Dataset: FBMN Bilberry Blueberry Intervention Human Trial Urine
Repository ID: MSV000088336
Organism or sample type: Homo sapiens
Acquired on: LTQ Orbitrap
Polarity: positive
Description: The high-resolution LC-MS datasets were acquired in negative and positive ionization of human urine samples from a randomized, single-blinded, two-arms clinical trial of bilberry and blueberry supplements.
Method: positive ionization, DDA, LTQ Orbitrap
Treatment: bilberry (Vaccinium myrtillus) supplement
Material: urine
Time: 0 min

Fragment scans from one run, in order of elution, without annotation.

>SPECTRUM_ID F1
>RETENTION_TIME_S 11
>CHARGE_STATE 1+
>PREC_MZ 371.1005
#m/e	INTENSITY
355.0689	100
343.2302	13
143.0282	10
262.7875	10
91.8878	9
91.9079	9
307.6654	8
353.2101	8
91.8611	8
91.9136	8
91.8708	8
191.8050	7
91.9391	7
316.8275	7
91.9333	6
238.2371	6
91.8821	6
348.9119	6
91.8955	6
282.0275	6
325.7401	5
108.0903	5
168.1853	5
147.8652	4
$$$$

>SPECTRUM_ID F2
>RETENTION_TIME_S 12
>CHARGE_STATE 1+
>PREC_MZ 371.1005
#m/e	INTENSITY
355.0690	100
143.0306	15
262.7895	13
91.8824	11
91.8672	11
343.2295	11
91.8906	9
91.9168	9
156.9757	8
91.9080	7
91.9421	7
316.8645	7
172.0099	6
135.9092	6
316.7906	6
91.8759	6
168.1839	6
191.8239	6
91.9008	6
221.8548	5
241.7750	5
316.6649	5
128.8795	5
$$$$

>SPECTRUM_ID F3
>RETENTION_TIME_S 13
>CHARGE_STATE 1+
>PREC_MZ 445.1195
#m/e	INTENSITY
429.0878	100
143.0264	13
343.2199	11
307.6645	10
262.7741	10
341.0208	10
191.7722	10
191.8188	10
348.9191	8
316.6666	8
316.8540	8
138.9843	7
359.0213	7
119.8345	6
293.0876	6
240.2835	6
341.3659	6
301.1473	6
420.7665	6
354.7537	6
248.1313	6
320.2010	5
194.1371	5
192.0023	5
343.2572	5
191.8421	5
$$$$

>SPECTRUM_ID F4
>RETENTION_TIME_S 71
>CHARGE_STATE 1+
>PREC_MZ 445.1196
#m/e	INTENSITY
429.0876	100
191.7873	19
143.0454	18
262.7997	15
343.2479	14
307.7038	13
316.7150	11
341.3308	10
252.9709	9
168.1900	9
341.0185	8
321.8199	8
156.9941	8
235.2095	7
420.8657	7
240.2016	6
$$$$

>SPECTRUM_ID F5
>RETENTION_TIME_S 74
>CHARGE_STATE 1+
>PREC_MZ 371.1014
#m/e	INTENSITY
355.0686	100
191.7829	13
143.0431	9
91.9027	9
316.7050	8
91.9287	7
262.7973	7
91.8771	7
191.8624	7
262.7753	7
343.2398	6
91.8677	6
91.8929	6
353.2270	5
91.9537	5
244.0606	5
91.8821	5
316.8402	4
196.8679	4
213.8190	4
307.7014	4
$$$$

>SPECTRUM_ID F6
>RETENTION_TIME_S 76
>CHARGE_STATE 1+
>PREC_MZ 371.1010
#m/e	INTENSITY
355.0689	100
191.7887	17
91.8960	12
262.8000	11
191.8624	8
343.2468	8
143.0533	7
91.8803	7
91.8693	7
316.9409	6
341.3374	6
91.8889	6
91.9226	6
316.7650	5
307.7230	5
348.8939	5
91.9955	5
168.1918	5
91.8591	5
157.0017	5
353.2490	5
91.9910	5
191.9326	4
91.9437	4
91.8761	4
91.9044	4
$$$$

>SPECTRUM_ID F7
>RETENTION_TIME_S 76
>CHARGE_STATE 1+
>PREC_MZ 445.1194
#m/e	INTENSITY
429.0874	100
343.2476	14
191.7853	12
262.7998	11
143.0462	11
341.0131	10
307.7075	8
341.3341	7
156.9928	7
316.9125	6
348.9041	6
316.6647	5
341.3969	5
136.8358	5
439.0228	5
168.1926	5
191.8573	5
316.7649	5
435.2990	5
316.6991	4
$$$$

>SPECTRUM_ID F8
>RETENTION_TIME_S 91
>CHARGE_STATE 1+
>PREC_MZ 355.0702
#m/e	INTENSITY
285.0089	100
266.9984	42
341.4059	37
268.9772	17
143.0373	11
91.9030	10
191.7775	10
307.6849	10
343.2321	10
91.8908	10
262.7864	9
316.7244	9
91.8752	9
91.8576	8
91.9284	8
91.8973	7
341.2968	7
191.8221	6
91.9599	6
156.9851	6
353.2175	6
191.8425	6
316.8528	5
91.9544	5
272.0914	5
341.3448	5
339.0393	5
187.9731	5
91.9219	4
212.7787	4
$$$$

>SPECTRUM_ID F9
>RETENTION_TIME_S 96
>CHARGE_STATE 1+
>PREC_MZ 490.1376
#m/e	INTENSITY
369.1166	100
177.0542	55
467.1910	31
474.9333	16
307.6730	13
143.0291	12
343.2410	11
262.7944	10
191.7816	9
156.9762	9
191.7912	9
316.6996	7
244.9616	7
383.8529	6
191.8599	6
466.8282	6
186.9044	6
147.0811	5
316.8155	5
138.8930	5
316.7296	5
$$$$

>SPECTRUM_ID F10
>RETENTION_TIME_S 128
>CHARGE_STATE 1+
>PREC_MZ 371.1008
#m/e	INTENSITY
355.0689	100
341.4031	29
143.0321	10
343.2242	9
191.7678	8
91.8815	7
262.7839	7
91.9082	7
307.6747	7
316.7509	6
316.8653	5
156.9781	5
353.2021	5
91.8965	5
91.9222	4
341.2906	4
91.8627	4
91.9204	4
191.8274	4
$$$$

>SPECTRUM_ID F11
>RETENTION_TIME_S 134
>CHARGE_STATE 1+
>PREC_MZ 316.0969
#m/e	INTENSITY
203.0482	100
213.0687	22
143.0325	16
262.7808	12
91.8743	12
91.9278	10
91.8655	10
91.9013	10
156.9790	9
307.6778	9
191.8150	9
91.8895	8
91.9156	8
170.9740	7
91.8593	7
91.8947	7
168.2074	7
281.8268	7
255.9683	6
250.8724	6
191.9642	5
100.0202	5
305.0987	5
91.9560	5
91.9523	5
194.7876	5
185.9738	5
91.8808	5
77.9275	5
91.9664	5
117.0396	5
$$$$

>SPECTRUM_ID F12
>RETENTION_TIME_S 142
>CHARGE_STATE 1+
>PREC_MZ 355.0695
#m/e	INTENSITY
285.0089	100
266.9989	37
268.9780	12
143.0359	11
191.7707	10
343.2279	10
262.7841	9
91.8868	9
91.8623	8
91.8824	8
341.3245	8
91.9132	8
91.9335	7
91.9074	7
91.8587	7
348.9294	6
91.9369	6
91.8939	6
316.8449	6
316.6552	6
339.0395	6
307.6824	6
104.8979	6
156.9815	6
168.1803	5
341.2747	5
299.0945	5
91.9193	5
238.7321	5
94.9644	5
91.9895	5
353.2042	5
165.8043	5
302.3024	5
280.1149	4
168.2010	4
$$$$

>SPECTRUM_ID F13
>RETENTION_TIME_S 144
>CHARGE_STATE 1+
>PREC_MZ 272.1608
#m/e	INTENSITY
227.1019	100
68.9432	24
68.9303	21
68.9683	18
68.9471	17
68.9145	15
68.9265	14
68.9812	14
173.0611	14
68.9749	14
68.9355	14
69.0156	13
262.7917	12
70.9213	12
68.9624	11
68.9993	11
69.0204	11
69.0038	11
68.9923	10
68.9192	10
91.8709	10
143.0281	10
68.9382	9
91.8953	8
128.1621	8
68.9519	8
128.1527	8
68.9843	7
69.0313	7
68.9216	7
91.9472	7
69.0370	7
68.9092	7
69.0495	7
69.0093	7
262.7605	6
$$$$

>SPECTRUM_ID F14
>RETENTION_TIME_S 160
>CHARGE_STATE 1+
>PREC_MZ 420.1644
#m/e	INTENSITY
244.1324	100
341.4012	48
353.1858	26
173.0602	17
262.8024	15
143.0255	15
343.2532	13
191.7893	11
316.8052	9
316.6919	8
191.8746	8
241.2704	7
415.2646	7
282.2947	6
168.1944	6
316.1096	6
266.9356	6
$$$$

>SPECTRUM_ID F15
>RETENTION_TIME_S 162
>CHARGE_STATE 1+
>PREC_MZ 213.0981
#m/e	INTENSITY
185.1027	100
68.9717	12
68.9422	10
69.0127	8
68.9479	8
69.0293	8
68.9393	8
68.9930	8
68.9255	8
143.0319	7
68.9627	7
68.9318	7
68.9836	7
69.0062	7
91.9138	6
69.0460	6
69.0005	6
68.9580	5
91.8883	5
91.8696	5
91.9391	5
91.8957	5
91.8578	4
70.9210	4
69.0095	4
191.8029	4
$$$$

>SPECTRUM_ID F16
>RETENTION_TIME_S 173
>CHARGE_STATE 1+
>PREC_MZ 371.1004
#m/e	INTENSITY
355.0691	100
191.7680	12
262.8028	9
343.2489	8
143.0308	8
91.8941	8
91.8685	7
91.9200	6
307.6772	5
316.6968	4
316.8226	4
91.9249	4
$$$$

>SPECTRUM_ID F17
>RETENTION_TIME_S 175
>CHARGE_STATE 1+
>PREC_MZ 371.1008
#m/e	INTENSITY
355.0689	100
341.3837	23
143.0350	8
91.8646	8
91.8914	7
262.7839	7
91.9164	6
343.2272	6
316.6924	6
91.9052	5
191.7855	5
316.8037	5
168.1818	4
91.8801	4
$$$$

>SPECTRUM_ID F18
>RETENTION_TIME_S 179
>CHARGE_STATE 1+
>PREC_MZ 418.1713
#m/e	INTENSITY
400.1606	100
341.4002	49
262.7896	19
143.0241	18
343.2366	13
191.8020	12
316.7044	12
316.8348	10
225.0981	9
191.7780	9
341.2971	9
191.8569	8
128.1722	7
162.9393	7
353.1826	7
341.3502	7
138.9743	6
316.8861	6
358.1840	6
366.6721	6
186.1236	6
183.9729	6
117.0224	5
$$$$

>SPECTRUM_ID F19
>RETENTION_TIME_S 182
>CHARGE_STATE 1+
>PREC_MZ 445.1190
#m/e	INTENSITY
429.0879	100
341.4067	39
143.0311	15
341.0170	12
343.2423	11
262.7953	10
359.0290	9
307.6718	8
191.7962	7
316.8615	7
156.9780	6
191.9492	5
353.2004	5
347.9433	5
341.3560	5
283.8769	5
275.0248	5
321.3167	5
316.7805	5
173.0672	4
173.0761	4
$$$$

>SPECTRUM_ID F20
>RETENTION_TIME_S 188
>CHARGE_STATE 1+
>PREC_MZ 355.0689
#m/e	INTENSITY
285.0092	100
266.9991	36
341.4248	31
268.9779	16
191.7700	16
343.2596	14
91.9132	10
91.8603	10
262.8073	9
191.8254	8
316.8604	8
191.8034	8
91.8876	8
143.0340	7
91.9390	7
91.8990	7
353.1747	7
307.6821	7
348.9201	7
341.3025	7
91.9646	7
91.9069	7
191.8997	6
91.9243	6
339.0380	6
91.9320	6
134.1429	6
173.0654	6
91.8734	5
91.9919	5
191.8769	5
273.9871	5
130.8660	5
205.8363	5
92.0000	5
108.8747	4
$$$$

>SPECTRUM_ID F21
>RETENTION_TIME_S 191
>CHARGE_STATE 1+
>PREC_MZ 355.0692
#m/e	INTENSITY
285.0090	100
266.9989	30
143.0304	15
268.9785	15
343.2414	13
262.7931	10
91.8733	10
91.9139	9
91.8978	9
91.9397	8
316.7259	7
168.1888	7
191.8140	7
91.9204	7
307.6756	7
353.1853	6
316.8375	6
191.8934	6
191.9744	5
241.1213	5
91.9464	5
128.1470	5
285.1346	5
91.9556	5
91.9899	5
283.7853	5
89.0865	4
91.9053	4
306.8914	4
102.9882	4
$$$$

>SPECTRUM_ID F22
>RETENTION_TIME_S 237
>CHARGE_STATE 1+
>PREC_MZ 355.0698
#m/e	INTENSITY
285.0092	100
266.9987	34
91.8659	13
91.9215	12
343.2321	12
143.0350	12
262.7881	11
91.8933	10
348.8831	10
191.7722	10
91.9474	9
91.8766	9
191.8069	8
268.9810	8
91.8862	8
168.1859	8
91.9104	8
341.3870	8
316.7699	7
173.0727	7
316.9088	6
191.8254	6
91.9739	6
353.2091	6
341.3238	5
99.0311	5
91.9976	5
339.0401	5
283.9089	5
85.8821	5
124.0419	5
211.0543	5
235.0601	5
247.7763	5
316.7972	5
95.9055	4
$$$$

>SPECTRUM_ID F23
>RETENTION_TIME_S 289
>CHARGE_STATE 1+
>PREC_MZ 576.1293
#m/e	INTENSITY
397.0701	100
572.1602	16
467.1979	15
191.7779	14
415.0774	8
262.7984	7
474.8951	7
343.2491	7
191.8043	6
307.6986	6
341.3483	4
156.9899	4
191.8523	4
316.8294	4
$$$$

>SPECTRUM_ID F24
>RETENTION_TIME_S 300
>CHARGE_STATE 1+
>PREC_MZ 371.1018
#m/e	INTENSITY
355.0692	100
191.7726	21
91.8660	16
91.9177	15
91.8585	15
91.8894	14
143.0355	13
262.7873	13
91.9446	11
316.8686	10
191.8320	10
343.2335	10
353.2056	10
91.9706	10
195.1131	9
191.9024	8
91.8996	8
191.8137	8
279.7851	7
91.9340	7
316.7252	7
91.8813	6
130.8692	6
91.9960	6
316.9926	6
91.9104	6
191.9846	6
348.2069	6
317.0475	5
124.9944	5
218.9169	5
341.4142	5
236.8376	5
91.9819	5
279.9883	5
280.0775	5
$$$$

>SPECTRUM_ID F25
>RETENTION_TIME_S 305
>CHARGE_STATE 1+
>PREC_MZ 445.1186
#m/e	INTENSITY
429.0876	100
353.1843	28
143.0251	22
173.0605	20
262.7919	19
343.2349	18
191.7780	18
316.8280	17
341.0156	12
191.9174	12
191.8554	12
191.8054	10
348.9313	10
341.3476	10
359.0264	8
262.8332	7
250.9660	7
317.2346	7
395.3797	7
316.6806	6
146.0586	6
138.9953	6
170.9771	6
$$$$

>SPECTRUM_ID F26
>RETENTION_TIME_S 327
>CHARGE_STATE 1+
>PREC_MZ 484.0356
#m/e	INTENSITY
404.0787	100
324.1234	20
467.1824	20
143.0352	14
191.8173	11
343.2364	10
262.7875	7
307.6817	7
348.9213	7
474.9182	7
191.8947	6
317.2477	6
317.0870	6
191.7718	6
316.7601	6
191.8000	5
191.9742	5
316.8869	5
391.1128	5
131.0407	4
191.8519	4
316.7107	4
191.8428	4
$$$$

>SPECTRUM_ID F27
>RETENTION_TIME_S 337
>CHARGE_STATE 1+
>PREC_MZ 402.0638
#m/e	INTENSITY
322.1070	100
341.3889	14
143.0264	5
343.2565	5
262.8055	5
$$$$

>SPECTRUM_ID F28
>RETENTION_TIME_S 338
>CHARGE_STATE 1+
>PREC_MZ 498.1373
#m/e	INTENSITY
322.1069	100
467.2042	14
343.2476	7
191.7914	7
143.0276	6
262.8029	5
474.9188	5
191.8223	5
341.3185	5
316.8440	4
341.3777	4
307.6673	4
$$$$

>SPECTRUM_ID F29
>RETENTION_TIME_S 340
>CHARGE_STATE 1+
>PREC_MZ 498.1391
#m/e	INTENSITY
322.1072	100
467.2014	27
191.7915	15
143.0307	13
262.8031	12
191.8697	12
191.8146	11
343.2493	10
307.6710	10
341.3973	9
475.0188	9
191.9444	7
156.9766	7
316.8640	7
353.1972	6
341.3350	6
191.8907	6
317.0716	5
427.3911	5
243.1438	5
235.0438	5
454.4409	5
394.3828	5
238.0853	5
441.2913	5
$$$$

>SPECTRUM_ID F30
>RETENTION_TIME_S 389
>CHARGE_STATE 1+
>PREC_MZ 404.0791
#m/e	INTENSITY
228.1953	100
324.1223	78
210.1850	20
143.0306	7
343.2385	6
191.8321	6
191.8172	5
262.7944	4
191.8863	4
$$$$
